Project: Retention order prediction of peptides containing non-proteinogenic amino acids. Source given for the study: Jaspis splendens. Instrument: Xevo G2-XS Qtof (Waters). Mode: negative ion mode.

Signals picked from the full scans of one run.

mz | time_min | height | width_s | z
202.857 | 11.11 | 2.2e2 | 1 | -
1200.861 | 11.11 | 5.3e2 | 1 | -
182.988 | 11.11 | 3.2e2 | 1 | -
99.931 | 11.11 | 4.5e2 | 1 | -
713.191 | 11.11 | 4.4e2 | 2 | -
637.166 | 11.12 | 3.9e2 | 2 | -
112.983 | 11.12 | 3.9e2 | 2 | -
486.065 | 11.12 | 3.4e2 | 1 | -
558.105 | 11.12 | 2.9e2 | 1 | -
98.935 | 11.12 | 3.7e2 | 1 | -
199.851 | 11.12 | 3.5e2 | 2 | -
299.254 | 11.12 | 3.1e2 | 1 | -
297.235 | 11.12 | 2.8e2 | 1 | -
112.987 | 11.12 | 5.0e2 | 2 | -
285.247 | 11.13 | 2.8e2 | 1 | -
115.926 | 11.13 | 2.5e2 | 1 | -
1201.885 | 11.13 | 2.3e2 | 0 | -
557.096 | 11.13 | 5.1e2 | 1 | -
637.142 | 11.13 | 4.4e2 | 2 | -
98.938 | 11.13 | 3.2e2 | 3 | -
387.038 | 11.13 | 5.0e2 | 2 | -
558.115 | 11.13 | 4.7e2 | 1 | -
184.862 | 11.13 | 4.0e2 | 1 | -
714.178 | 11.14 | 2.5e2 | 1 | -
637.154 | 11.15 | 4.8e2 | 1 | -
201.861 | 11.15 | 3.6e2 | 1 | -
714.192 | 11.15 | 2.6e2 | 1 | -
115.927 | 11.15 | 3.9e2 | 1 | -
116.938 | 11.16 | 2.8e2 | 0 | -
713.185 | 11.16 | 3.6e2 | 1 | -
299.257 | 11.16 | 2.9e2 | 2 | -
714.181 | 11.16 | 2.6e2 | 1 | -
201.858 | 11.17 | 5.5e2 | 4 | -
202.861 | 11.17 | 3.1e2 | 1 | -
713.197 | 11.17 | 3.5e2 | 1 | -
1201.836 | 11.18 | 2.2e2 | 1 | -
271.228 | 11.18 | 2.3e2 | 1 | -
228.854 | 11.18 | 2.8e2 | 1 | -
637.130 | 11.18 | 2.2e2 | 2 | -
198.864 | 11.18 | 3.0e2 | 2 | -
